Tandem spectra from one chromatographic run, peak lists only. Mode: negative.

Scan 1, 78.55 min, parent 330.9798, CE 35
Mz 169.0858 Int 4
Mz 181.0391 Int 3
Mz 186.2204 Int 2
Mz 244.2555 Int 2
Mz 255.2144 Int 1
Mz 257.2817 Int 1
Mz 269.9995 Int 1
Mz 271.2377 Int 2
Mz 283.2970 Int 2
Mz 285.1201 Int 3
Mz 286.1072 Int 3
Mz 287.1955 Int 5
Mz 312.1028 Int 7
Mz 313.2472 Int 100
Mz 315.0108 Int 2

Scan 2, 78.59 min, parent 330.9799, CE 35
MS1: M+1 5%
Mz 118.8717 Int 1
Mz 162.2067 Int 1
Mz 181.0127 Int 6
Mz 185.2098 Int 1
Mz 187.0588 Int 1
Mz 230.9922 Int 2
Mz 241.1040 Int 1
Mz 259.3147 Int 1
Mz 285.0560 Int 2
Mz 286.3577 Int 11
Mz 287.2471 Int 7
Mz 312.0720 Int 10
Mz 313.3392 Int 100
Mz 314.2506 Int 1

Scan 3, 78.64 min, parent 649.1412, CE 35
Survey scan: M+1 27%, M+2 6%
Mz 272.0545 Int 1
Mz 325.2737 Int 1
Mz 355.2889 Int 1
Mz 397.2424 Int 4
Mz 433.4012 Int 1
Mz 436.2336 Int 1
Mz 445.4209 Int 1
Mz 543.0574 Int 1
Mz 565.2859 Int 1
Mz 603.5222 Int 3
Mz 605.2203 Int 100
Mz 606.1149 Int 1
Mz 615.9879 Int 1
Mz 629.1971 Int 2
Mz 631.4239 Int 2

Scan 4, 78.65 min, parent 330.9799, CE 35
Mz 118.9871 Int 2
Mz 151.1532 Int 1
Mz 180.8401 Int 6
Mz 188.9669 Int 2
Mz 196.0696 Int 2
Mz 223.1354 Int 1
Mz 234.8690 Int 2
Mz 239.0224 Int 3
Mz 243.1543 Int 4
Mz 245.1800 Int 3
Mz 255.2511 Int 1
Mz 269.0010 Int 6
Mz 273.2205 Int 1
Mz 275.3375 Int 1
Mz 284.1995 Int 2
Mz 285.0799 Int 9
Mz 286.0474 Int 1
Mz 287.0647 Int 16
Mz 295.1774 Int 1
Mz 297.0562 Int 1
Mz 311.1525 Int 3
Mz 312.6840 Int 15
Mz 313.3311 Int 100
Mz 315.1407 Int 1

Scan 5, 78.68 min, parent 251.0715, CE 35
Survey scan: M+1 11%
Mz 96.9434 Int 5
Mz 152.9185 Int 4
Mz 180.8988 Int 4
Mz 195.0826 Int 4
Mz 203.2230 Int 4
Mz 206.9905 Int 100
Mz 208.0374 Int 18
Mz 209.1931 Int 15
Mz 220.1206 Int 5
Mz 222.1880 Int 39
Mz 223.1485 Int 52
Mz 233.1752 Int 13
Mz 235.0948 Int 9

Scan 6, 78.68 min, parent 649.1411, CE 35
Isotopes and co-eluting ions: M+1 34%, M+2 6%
Mz 255.3021 Int 2
Mz 330.1200 Int 1
Mz 393.3878 Int 3
Mz 399.1129 Int 2
Mz 533.0798 Int 1
Mz 546.9677 Int 1
Mz 564.0334 Int 1
Mz 567.4727 Int 2
Mz 569.4656 Int 2
Mz 585.4459 Int 2
Mz 587.1601 Int 1
Mz 589.2089 Int 2
Mz 593.1385 Int 1
Mz 603.3705 Int 6
Mz 605.2838 Int 100
Mz 607.2598 Int 1
Mz 612.4463 Int 2
Mz 628.2940 Int 3
Mz 629.2264 Int 2
Mz 630.5119 Int 2
Mz 631.4199 Int 7
Mz 633.5172 Int 2
Mz 634.4290 Int 1

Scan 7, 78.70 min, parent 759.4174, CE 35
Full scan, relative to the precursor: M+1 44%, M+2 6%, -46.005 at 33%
Mz 427.1439 Int 24
Mz 428.7236 Int 25
Mz 429.3655 Int 15
Mz 443.0062 Int 19
Mz 448.8744 Int 12
Mz 467.0482 Int 29
Mz 481.0710 Int 15
Mz 482.7961 Int 7
Mz 487.1385 Int 40
Mz 503.3261 Int 45
Mz 507.3422 Int 23
Mz 523.2463 Int 10
Mz 529.2567 Int 18
Mz 571.2364 Int 13
Mz 577.4868 Int 14
Mz 626.0715 Int 14
Mz 641.0391 Int 10
Mz 656.4616 Int 12
Mz 674.9816 Int 29
Mz 683.0506 Int 8
Mz 694.8793 Int 73
Mz 699.3566 Int 31
Mz 712.1432 Int 22
Mz 713.3142 Int 100
Mz 714.0320 Int 25
Mz 714.8327 Int 56
Mz 716.9785 Int 39
Mz 721.1408 Int 16
Mz 722.7471 Int 12
Mz 723.8892 Int 23
Mz 725.7086 Int 53
Mz 740.0766 Int 26
Mz 741.4605 Int 30

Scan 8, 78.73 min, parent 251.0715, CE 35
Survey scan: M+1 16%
Mz 79.9360 Int 4
Mz 137.1058 Int 10
Mz 149.1016 Int 4
Mz 179.0943 Int 9
Mz 183.1711 Int 5
Mz 190.9964 Int 4
Mz 192.0663 Int 8
Mz 194.1133 Int 8
Mz 195.1886 Int 17
Mz 206.1738 Int 16
Mz 207.1836 Int 71
Mz 208.0556 Int 31
Mz 220.2348 Int 6
Mz 221.9879 Int 38
Mz 223.1526 Int 100
Mz 235.2101 Int 5
Mz 245.0205 Int 8

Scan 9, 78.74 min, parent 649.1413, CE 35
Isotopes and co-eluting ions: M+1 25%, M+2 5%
Mz 269.2131 Int 1
Mz 430.9734 Int 4
Mz 524.2286 Int 3
Mz 546.1948 Int 1
Mz 549.4324 Int 1
Mz 565.1354 Int 2
Mz 575.0129 Int 1
Mz 577.0314 Int 1
Mz 584.1465 Int 1
Mz 586.1888 Int 1
Mz 587.0403 Int 2
Mz 602.4171 Int 4
Mz 603.6201 Int 1
Mz 605.2149 Int 100
Mz 612.3531 Int 2
Mz 629.0984 Int 1
Mz 631.1472 Int 2

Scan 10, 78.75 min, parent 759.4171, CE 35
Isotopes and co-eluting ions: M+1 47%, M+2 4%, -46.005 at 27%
Mz 348.0488 Int 5
Mz 417.0593 Int 9
Mz 433.1760 Int 6
Mz 480.2270 Int 5
Mz 485.3035 Int 14
Mz 505.3073 Int 18
Mz 507.0776 Int 7
Mz 523.2640 Int 22
Mz 539.6069 Int 5
Mz 547.1232 Int 20
Mz 556.4388 Int 4
Mz 625.5367 Int 12
Mz 655.1168 Int 14
Mz 677.1523 Int 8
Mz 685.3876 Int 16
Mz 691.5638 Int 18
Mz 695.1895 Int 30
Mz 696.8809 Int 6
Mz 712.4349 Int 18
Mz 713.0528 Int 44
Mz 713.7013 Int 100
Mz 715.4382 Int 17
Mz 741.5699 Int 20

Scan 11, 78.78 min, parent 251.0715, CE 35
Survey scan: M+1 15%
Mz 116.9516 Int 4
Mz 181.0797 Int 8
Mz 192.1526 Int 7
Mz 193.1502 Int 21
Mz 194.1806 Int 16
Mz 204.9195 Int 7
Mz 206.0591 Int 5
Mz 206.9852 Int 100
Mz 208.1616 Int 30
Mz 208.9861 Int 13
Mz 221.2194 Int 5
Mz 222.1431 Int 43
Mz 223.1449 Int 93
Mz 231.9982 Int 8
Mz 233.0284 Int 50
Mz 235.1400 Int 15

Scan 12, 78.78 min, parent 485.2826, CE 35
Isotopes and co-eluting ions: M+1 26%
Mz 265.1098 Int 2
Mz 280.1566 Int 33
Mz 281.2085 Int 25
Mz 339.0600 Int 1
Mz 353.2112 Int 2
Mz 357.9530 Int 1
Mz 367.1444 Int 5
Mz 372.0784 Int 3
Mz 373.4103 Int 2
Mz 386.4111 Int 2
Mz 387.2730 Int 4
Mz 413.3006 Int 3
Mz 414.3830 Int 7
Mz 422.4906 Int 39
Mz 427.0878 Int 2
Mz 428.2860 Int 17
Mz 429.2956 Int 26
Mz 430.3139 Int 34
Mz 431.3385 Int 5
Mz 443.7824 Int 1
Mz 448.2992 Int 4
Mz 450.4155 Int 1
Mz 455.9135 Int 4
Mz 467.0965 Int 2
Mz 468.5251 Int 6
Mz 469.4658 Int 38
Mz 470.3277 Int 100
Mz 471.3045 Int 58
Mz 472.3287 Int 5

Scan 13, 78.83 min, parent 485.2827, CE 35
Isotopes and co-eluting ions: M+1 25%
Mz 280.1714 Int 25
Mz 281.1839 Int 28
Mz 282.2985 Int 2
Mz 353.2930 Int 1
Mz 366.3557 Int 1
Mz 367.3168 Int 6
Mz 373.1581 Int 3
Mz 386.0844 Int 2
Mz 387.2478 Int 2
Mz 410.1305 Int 2
Mz 413.3698 Int 2
Mz 414.2660 Int 6
Mz 415.3389 Int 2
Mz 421.4200 Int 10
Mz 422.3466 Int 40
Mz 423.5175 Int 9
Mz 428.1508 Int 18
Mz 429.2365 Int 40
Mz 430.3806 Int 30
Mz 431.4516 Int 8
Mz 439.4659 Int 1
Mz 440.2248 Int 2
Mz 448.2086 Int 3
Mz 450.2605 Int 4
Mz 455.7093 Int 1
Mz 456.3298 Int 7
Mz 457.6562 Int 2
Mz 469.5226 Int 24
Mz 470.3284 Int 100
Mz 471.3060 Int 57
Mz 472.2972 Int 6

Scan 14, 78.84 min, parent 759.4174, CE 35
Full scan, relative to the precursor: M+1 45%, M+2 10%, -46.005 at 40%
Mz 269.1577 Int 13
Mz 273.2120 Int 10
Mz 289.3452 Int 8
Mz 311.3363 Int 8
Mz 343.1553 Int 19
Mz 384.9666 Int 6
Mz 395.4346 Int 6
Mz 405.0737 Int 6
Mz 424.3210 Int 24
Mz 451.1147 Int 8
Mz 479.4244 Int 8
Mz 486.4816 Int 11
Mz 499.9984 Int 13
Mz 505.5347 Int 30
Mz 523.5611 Int 43
Mz 541.6671 Int 10
Mz 609.0132 Int 8
Mz 637.6529 Int 8
Mz 642.7726 Int 17
Mz 644.6479 Int 28
Mz 669.4841 Int 9
Mz 671.5114 Int 21
Mz 675.0527 Int 8
Mz 695.2018 Int 10
Mz 697.5116 Int 18
Mz 699.1799 Int 49
Mz 713.1609 Int 100
Mz 713.8445 Int 5
Mz 719.5607 Int 15
Mz 721.4538 Int 11
Mz 723.6135 Int 24
Mz 735.7958 Int 14
Mz 740.0859 Int 9
Mz 742.0201 Int 27

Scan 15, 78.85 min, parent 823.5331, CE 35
Mz 251.2692 Int 2
Mz 391.0328 Int 1
Mz 583.2873 Int 1
Mz 587.5681 Int 3
Mz 652.9064 Int 1
Mz 659.2233 Int 2
Mz 691.7667 Int 2
Mz 693.2515 Int 1
Mz 697.4591 Int 1
Mz 705.4731 Int 2
Mz 713.9469 Int 1
Mz 737.4684 Int 1
Mz 757.1256 Int 1
Mz 758.8492 Int 2
Mz 760.2589 Int 4
Mz 763.3696 Int 100
Mz 771.3028 Int 1
Mz 777.5412 Int 4
Mz 778.9024 Int 5
Mz 785.5991 Int 2
Mz 787.4159 Int 5
Mz 803.0115 Int 1
Mz 805.2697 Int 5

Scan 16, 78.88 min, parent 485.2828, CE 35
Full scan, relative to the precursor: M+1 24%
Mz 238.9892 Int 1
Mz 265.2093 Int 2
Mz 280.1314 Int 34
Mz 281.1801 Int 22
Mz 282.2010 Int 2
Mz 353.1878 Int 2
Mz 367.1909 Int 2
Mz 386.2613 Int 3
Mz 387.4061 Int 4
Mz 413.1730 Int 5
Mz 414.2929 Int 6
Mz 415.2273 Int 1
Mz 421.4259 Int 20
Mz 422.3480 Int 44
Mz 423.4744 Int 9
Mz 427.4276 Int 3
Mz 428.3935 Int 17
Mz 429.2917 Int 21
Mz 430.3488 Int 32
Mz 431.3121 Int 3
Mz 440.5403 Int 1
Mz 442.3022 Int 2
Mz 443.3770 Int 2
Mz 448.1082 Int 3
Mz 450.4147 Int 1
Mz 455.3593 Int 3
Mz 456.4830 Int 3
Mz 457.3256 Int 1
Mz 464.1129 Int 1
Mz 467.2694 Int 2
Mz 468.2455 Int 5
Mz 469.4862 Int 44
Mz 470.3421 Int 100
Mz 471.2795 Int 51
Mz 472.4274 Int 7

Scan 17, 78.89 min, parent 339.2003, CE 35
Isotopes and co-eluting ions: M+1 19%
Mz 122.0037 Int 2
Mz 135.0559 Int 4
Mz 170.0354 Int 8
Mz 179.2075 Int 1
Mz 182.9693 Int 100
Mz 184.0984 Int 11
Mz 189.0989 Int 3
Mz 191.0621 Int 1
Mz 197.1062 Int 9
Mz 198.1089 Int 2
Mz 201.0304 Int 1
Mz 203.2063 Int 7
Mz 217.2622 Int 1
Mz 225.1630 Int 7
Mz 226.0708 Int 2
Mz 239.1826 Int 4
Mz 240.0560 Int 1
Mz 241.2795 Int 1
Mz 253.1662 Int 2
Mz 275.3403 Int 6
Mz 279.0774 Int 2
Mz 293.2805 Int 1
Mz 295.1267 Int 5
Mz 311.1495 Int 1
Mz 320.3093 Int 1
Mz 321.2828 Int 16
Mz 323.2156 Int 2
Mz 324.2208 Int 8

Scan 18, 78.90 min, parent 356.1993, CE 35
Mz 134.9008 Int 9
Mz 135.9047 Int 6
Mz 149.0315 Int 3
Mz 151.1047 Int 2
Mz 167.1425 Int 2
Mz 172.1707 Int 5
Mz 187.8932 Int 59
Mz 189.0169 Int 6
Mz 199.0632 Int 3
Mz 202.0896 Int 13
Mz 205.0445 Int 22
Mz 213.0679 Int 10
Mz 214.1682 Int 65
Mz 215.0137 Int 18
Mz 219.2584 Int 25
Mz 220.2381 Int 33
Mz 241.1929 Int 10
Mz 243.1870 Int 14
Mz 246.1866 Int 2
Mz 251.2341 Int 3
Mz 271.3098 Int 8
Mz 281.1759 Int 9
Mz 294.2255 Int 3
Mz 310.1388 Int 3
Mz 312.3180 Int 10
Mz 320.2504 Int 3
Mz 323.2852 Int 3
Mz 327.2582 Int 3
Mz 328.1969 Int 41
Mz 328.9315 Int 10
Mz 335.9421 Int 5
Mz 337.4072 Int 6
Mz 338.2968 Int 100
Mz 338.9803 Int 6
Mz 340.0938 Int 4
Mz 341.2050 Int 32

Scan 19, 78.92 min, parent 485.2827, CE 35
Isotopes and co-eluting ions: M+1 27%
Mz 227.1346 Int 1
Mz 255.2176 Int 5
Mz 256.3202 Int 7
Mz 265.1400 Int 1
Mz 280.1871 Int 43
Mz 281.1942 Int 5
Mz 372.2711 Int 1
Mz 385.3087 Int 1
Mz 386.1618 Int 4
Mz 413.2784 Int 7
Mz 414.3775 Int 2
Mz 421.3614 Int 47
Mz 422.4081 Int 9
Mz 427.2924 Int 6
Mz 428.2528 Int 27
Mz 429.3240 Int 34
Mz 430.3025 Int 7
Mz 449.2523 Int 1
Mz 455.3770 Int 6
Mz 456.3579 Int 2
Mz 467.3661 Int 4
Mz 469.3211 Int 100
Mz 470.3382 Int 66
Mz 471.3344 Int 9

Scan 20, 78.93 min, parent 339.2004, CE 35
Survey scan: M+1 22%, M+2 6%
Mz 134.9730 Int 5
Mz 170.1096 Int 5
Mz 183.0779 Int 100
Mz 184.0080 Int 9
Mz 189.1111 Int 2
Mz 197.1480 Int 6
Mz 198.0732 Int 2
Mz 201.1922 Int 2
Mz 203.2117 Int 4
Mz 215.1911 Int 1
Mz 225.0885 Int 5
Mz 225.9638 Int 3
Mz 239.0933 Int 3
Mz 240.0273 Int 2
Mz 241.1622 Int 2
Mz 242.9599 Int 1
Mz 268.1730 Int 2
Mz 275.2527 Int 5
Mz 277.3320 Int 1
Mz 279.2456 Int 1
Mz 283.1601 Int 1
Mz 290.9740 Int 1
Mz 293.3392 Int 1
Mz 295.1898 Int 4
Mz 296.0654 Int 1
Mz 311.1922 Int 1
Mz 321.2273 Int 16
Mz 323.1853 Int 2
Mz 324.2878 Int 7

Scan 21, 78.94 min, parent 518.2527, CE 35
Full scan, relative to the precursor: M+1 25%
Mz 153.0220 Int 9
Mz 171.1298 Int 1
Mz 431.3029 Int 100
Mz 458.0964 Int 2
Mz 472.3474 Int 3
Mz 473.8989 Int 1
Mz 475.3336 Int 2
Mz 476.1058 Int 1
Mz 480.2652 Int 1
Mz 482.0693 Int 5
Mz 500.2866 Int 3
Mz 501.5295 Int 4
Mz 503.3826 Int 2

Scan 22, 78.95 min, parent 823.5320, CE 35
Mz 243.0694 Int 1
Mz 277.2709 Int 2
Mz 659.4526 Int 1
Mz 671.4122 Int 2
Mz 689.0967 Int 4
Mz 694.2756 Int 3
Mz 699.6893 Int 3
Mz 738.8521 Int 3
Mz 760.6301 Int 1
Mz 762.3249 Int 5
Mz 763.4109 Int 100
Mz 764.0204 Int 2
Mz 777.5591 Int 5
Mz 778.9886 Int 4
Mz 779.7665 Int 2
Mz 787.5250 Int 2
Mz 805.4326 Int 5

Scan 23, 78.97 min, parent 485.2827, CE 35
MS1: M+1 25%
Mz 255.3035 Int 2
Mz 256.3206 Int 4
Mz 280.1030 Int 41
Mz 281.2270 Int 4
Mz 372.2518 Int 2
Mz 386.2928 Int 4
Mz 413.2432 Int 6
Mz 414.3055 Int 1
Mz 421.4116 Int 40
Mz 422.3662 Int 10
Mz 427.3036 Int 6
Mz 428.3832 Int 24
Mz 429.3163 Int 31
Mz 430.2773 Int 6
Mz 449.2223 Int 1
Mz 455.2766 Int 7
Mz 456.2551 Int 1
Mz 467.4298 Int 4
Mz 469.3271 Int 100
Mz 470.3093 Int 58
Mz 471.2835 Int 6

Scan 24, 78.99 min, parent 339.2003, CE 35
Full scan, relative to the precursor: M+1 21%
Mz 121.8387 Int 1
Mz 135.0204 Int 2
Mz 170.0458 Int 6
Mz 179.1408 Int 2
Mz 182.9165 Int 100
Mz 183.9740 Int 9
Mz 189.0664 Int 2
Mz 191.2280 Int 1
Mz 197.0119 Int 7
Mz 203.2475 Int 2
Mz 211.0687 Int 1
Mz 212.0570 Int 1
Mz 225.0800 Int 4
Mz 226.0027 Int 2
Mz 239.1364 Int 5
Mz 240.1471 Int 3
Mz 253.1845 Int 2
Mz 268.1870 Int 1
Mz 275.3046 Int 7
Mz 279.1122 Int 1
Mz 283.0764 Int 2
Mz 285.0709 Int 1
Mz 295.3052 Int 5
Mz 321.2062 Int 14
Mz 323.4001 Int 2
Mz 324.4044 Int 4

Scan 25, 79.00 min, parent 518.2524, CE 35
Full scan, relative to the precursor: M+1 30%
Mz 153.0190 Int 8
Mz 431.2764 Int 100
Mz 455.3207 Int 1
Mz 472.2217 Int 3
Mz 475.3184 Int 2
Mz 479.8154 Int 2
Mz 482.2382 Int 8
Mz 501.3305 Int 5
Mz 503.4635 Int 3

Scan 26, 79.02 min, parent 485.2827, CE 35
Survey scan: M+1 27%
Mz 153.0248 Int 1
Mz 255.2071 Int 2
Mz 256.2598 Int 6
Mz 265.1860 Int 1
Mz 280.0998 Int 48
Mz 281.2286 Int 7
Mz 339.3926 Int 1
Mz 371.7974 Int 1
Mz 372.4222 Int 1
Mz 386.3333 Int 4
Mz 413.3294 Int 7
Mz 414.3354 Int 2
Mz 421.4109 Int 50
Mz 422.4508 Int 11
Mz 427.4430 Int 9
Mz 428.2847 Int 22
Mz 429.2837 Int 34
Mz 430.3915 Int 9
Mz 449.3805 Int 1
Mz 455.2638 Int 7
Mz 456.1676 Int 2
Mz 467.3042 Int 3
Mz 469.3886 Int 100
Mz 470.3413 Int 59
Mz 471.3306 Int 12

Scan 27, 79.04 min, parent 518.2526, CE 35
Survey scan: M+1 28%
Mz 152.9787 Int 9
Mz 264.8831 Int 1
Mz 430.1903 Int 1
Mz 431.3191 Int 100
Mz 450.5453 Int 2
Mz 455.4099 Int 2
Mz 457.2927 Int 1
Mz 472.1193 Int 1
Mz 475.4396 Int 1
Mz 482.1273 Int 6
Mz 499.4835 Int 1
Mz 500.4175 Int 2
Mz 501.2523 Int 2
Mz 503.1870 Int 1

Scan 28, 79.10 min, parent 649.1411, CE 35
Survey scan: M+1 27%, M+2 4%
Mz 219.1776 Int 2
Mz 270.1765 Int 3
Mz 279.3423 Int 4
Mz 291.7464 Int 1
Mz 303.3436 Int 2
Mz 314.9878 Int 4
Mz 327.2749 Int 5
Mz 372.2897 Int 2
Mz 400.9983 Int 2
Mz 409.0253 Int 3
Mz 425.4317 Int 3
Mz 443.3835 Int 2
Mz 462.8080 Int 7
Mz 506.2899 Int 4
Mz 510.1711 Int 2
Mz 564.3668 Int 4
Mz 577.2021 Int 5
Mz 586.6447 Int 3
Mz 588.6245 Int 2
Mz 591.7394 Int 8
Mz 602.7548 Int 5
Mz 604.0529 Int 17
Mz 605.1998 Int 3
Mz 606.1795 Int 100
Mz 613.7596 Int 5
Mz 627.3504 Int 2
Mz 630.0357 Int 5
Mz 632.0227 Int 9
Mz 632.8118 Int 12

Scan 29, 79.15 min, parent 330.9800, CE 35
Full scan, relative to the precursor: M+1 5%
Mz 112.8964 Int 2
Mz 127.9224 Int 3
Mz 163.0542 Int 4
Mz 181.0325 Int 6
Mz 185.0606 Int 2
Mz 199.1438 Int 3
Mz 203.0684 Int 6
Mz 226.8932 Int 2
Mz 237.0214 Int 3
Mz 250.2777 Int 2
Mz 257.1744 Int 8
Mz 265.2827 Int 3
Mz 270.2030 Int 2
Mz 271.2353 Int 6
Mz 284.8783 Int 8
Mz 286.2027 Int 7
Mz 287.1100 Int 16
Mz 289.2727 Int 8
Mz 299.2375 Int 3
Mz 303.3369 Int 4
Mz 311.0818 Int 3
Mz 312.7712 Int 100
Mz 315.1895 Int 18
Mz 316.2535 Int 2
Mz 327.0075 Int 3

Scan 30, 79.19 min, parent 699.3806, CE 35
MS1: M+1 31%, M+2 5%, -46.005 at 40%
Mz 239.2613 Int 2
Mz 264.3310 Int 1
Mz 277.1987 Int 1
Mz 285.2018 Int 3
Mz 311.2050 Int 2
Mz 348.1815 Int 1
Mz 362.1872 Int 2
Mz 381.4031 Int 1
Mz 397.2569 Int 10
Mz 415.1396 Int 2
Mz 416.6561 Int 1
Mz 436.3198 Int 2
Mz 459.0795 Int 1
Mz 467.1774 Int 3
Mz 523.6626 Int 2
Mz 587.6196 Int 2
Mz 606.9838 Int 2
Mz 635.4533 Int 3
Mz 653.2604 Int 100
Mz 654.2172 Int 3
Mz 654.8849 Int 1
Mz 678.8546 Int 1
Mz 681.3465 Int 4
Mz 682.2404 Int 1

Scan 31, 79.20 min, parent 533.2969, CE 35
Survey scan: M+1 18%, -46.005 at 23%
Mz 235.0327 Int 2
Mz 244.8407 Int 2
Mz 251.2411 Int 38
Mz 253.1878 Int 9
Mz 268.9766 Int 1
Mz 285.1019 Int 1
Mz 333.3355 Int 1
Mz 416.1904 Int 2
Mz 429.4181 Int 1
Mz 457.1181 Int 2
Mz 459.6511 Int 2
Mz 465.0436 Int 1
Mz 487.0563 Int 100
Mz 487.7678 Int 1
Mz 496.3791 Int 1
Mz 497.4195 Int 5
Mz 498.2689 Int 3
Mz 501.0251 Int 3
Mz 503.3565 Int 1
Mz 510.4893 Int 1
Mz 515.2516 Int 5
Mz 517.2692 Int 3
Mz 517.8801 Int 2

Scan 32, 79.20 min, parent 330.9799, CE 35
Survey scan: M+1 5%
Mz 180.9896 Int 1
Mz 204.9912 Int 2
Mz 235.2012 Int 3
Mz 243.2770 Int 3
Mz 271.2716 Int 2
Mz 272.3386 Int 3
Mz 285.0739 Int 9
Mz 286.2492 Int 5
Mz 287.0986 Int 2
Mz 289.2426 Int 2
Mz 310.8319 Int 6
Mz 313.2263 Int 100

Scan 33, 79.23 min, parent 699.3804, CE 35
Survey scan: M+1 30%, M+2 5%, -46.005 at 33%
Mz 397.2318 Int 8
Mz 415.2445 Int 2
Mz 639.3058 Int 1
Mz 653.2700 Int 100
Mz 681.5090 Int 3

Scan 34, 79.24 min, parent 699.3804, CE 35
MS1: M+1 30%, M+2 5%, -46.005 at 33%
Mz 249.1959 Int 2
Mz 254.0367 Int 2
Mz 264.3221 Int 2
Mz 279.3437 Int 4
Mz 293.1867 Int 3
Mz 373.1963 Int 1
Mz 397.1061 Int 10
Mz 398.1508 Int 3
Mz 413.3436 Int 3
Mz 416.0511 Int 2
Mz 437.2191 Int 2
Mz 449.7214 Int 2
Mz 459.5537 Int 1
Mz 487.5472 Int 3
Mz 518.3622 Int 4
Mz 525.3085 Int 1
Mz 530.5089 Int 2
Mz 612.6362 Int 1
Mz 616.2836 Int 2
Mz 628.3115 Int 1
Mz 632.3281 Int 1
Mz 636.3314 Int 2
Mz 637.4961 Int 2
Mz 653.6703 Int 56
Mz 654.3445 Int 100
Mz 664.4899 Int 1
Mz 676.9999 Int 5
Mz 679.4436 Int 2
Mz 680.4747 Int 2
Mz 681.9096 Int 4
Mz 682.6589 Int 2
Mz 685.1898 Int 2

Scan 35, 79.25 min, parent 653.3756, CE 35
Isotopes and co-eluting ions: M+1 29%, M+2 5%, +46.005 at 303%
Mz 235.1689 Int 6
Mz 287.1479 Int 5
Mz 305.0565 Int 6
Mz 323.3657 Int 2
Mz 355.3418 Int 2
Mz 397.1539 Int 100
Mz 398.4166 Int 1
Mz 415.2820 Int 40
Mz 591.5041 Int 2
Mz 634.4268 Int 1
Mz 635.5019 Int 1

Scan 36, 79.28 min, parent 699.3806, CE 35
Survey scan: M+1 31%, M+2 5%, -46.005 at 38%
Mz 397.1256 Int 6
Mz 414.8265 Int 1
Mz 653.1457 Int 100
Mz 681.4648 Int 1

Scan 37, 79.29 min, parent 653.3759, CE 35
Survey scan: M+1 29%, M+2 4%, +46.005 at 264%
Mz 235.1142 Int 6
Mz 253.1778 Int 2
Mz 287.0742 Int 5
Mz 305.0507 Int 6
Mz 323.0746 Int 1
Mz 397.2414 Int 100
Mz 415.2630 Int 37

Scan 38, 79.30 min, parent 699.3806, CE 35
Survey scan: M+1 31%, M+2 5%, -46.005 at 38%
Mz 239.2700 Int 2
Mz 249.2728 Int 3
Mz 256.3047 Int 1
Mz 263.1907 Int 3
Mz 293.6952 Int 1
Mz 370.3994 Int 2
Mz 378.2397 Int 2
Mz 397.2386 Int 4
Mz 398.1694 Int 7
Mz 408.3841 Int 1
Mz 445.3725 Int 2
Mz 449.3793 Int 1
Mz 450.6508 Int 1
Mz 467.2890 Int 2
Mz 468.4747 Int 6
Mz 474.2755 Int 1
Mz 477.3848 Int 2
Mz 507.0261 Int 2
Mz 521.1093 Int 1
Mz 525.3328 Int 2
Mz 553.0391 Int 1
Mz 561.2288 Int 3
Mz 563.6249 Int 3
Mz 633.4269 Int 1
Mz 636.0455 Int 1
Mz 653.1842 Int 80
Mz 654.1534 Int 100
Mz 654.8501 Int 5
Mz 663.6278 Int 2
Mz 671.4611 Int 1
Mz 681.3814 Int 6
Mz 682.5284 Int 13
Mz 683.4007 Int 3

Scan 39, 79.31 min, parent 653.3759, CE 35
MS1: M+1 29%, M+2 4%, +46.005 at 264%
Mz 203.1667 Int 1
Mz 235.2771 Int 6
Mz 236.0987 Int 2
Mz 256.0915 Int 2
Mz 287.1583 Int 7
Mz 305.2946 Int 8
Mz 306.0428 Int 4
Mz 323.1516 Int 1
Mz 324.0392 Int 1
Mz 397.1463 Int 100
Mz 398.2563 Int 71
Mz 415.1278 Int 32
Mz 416.2774 Int 23
Mz 581.7111 Int 1
Mz 591.3156 Int 1
Mz 608.8390 Int 1
Mz 623.9529 Int 1
Mz 636.0403 Int 2

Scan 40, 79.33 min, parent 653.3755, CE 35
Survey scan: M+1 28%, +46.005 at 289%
Mz 235.1295 Int 7
Mz 253.1772 Int 2
Mz 287.1042 Int 4
Mz 305.1703 Int 7
Mz 323.1697 Int 1
Mz 397.2042 Int 100
Mz 415.1842 Int 35

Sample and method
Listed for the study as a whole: Petroselinum crispum, blank sample
Acquired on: LTQ-FT (Thermo Fisher Scientific)
This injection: treatment: greenhouse grown, 34S labeled; organism: Petroselinum crispum; tissue: shoot; cultivar: Paramount
Study: LC-MS analysis of parsley
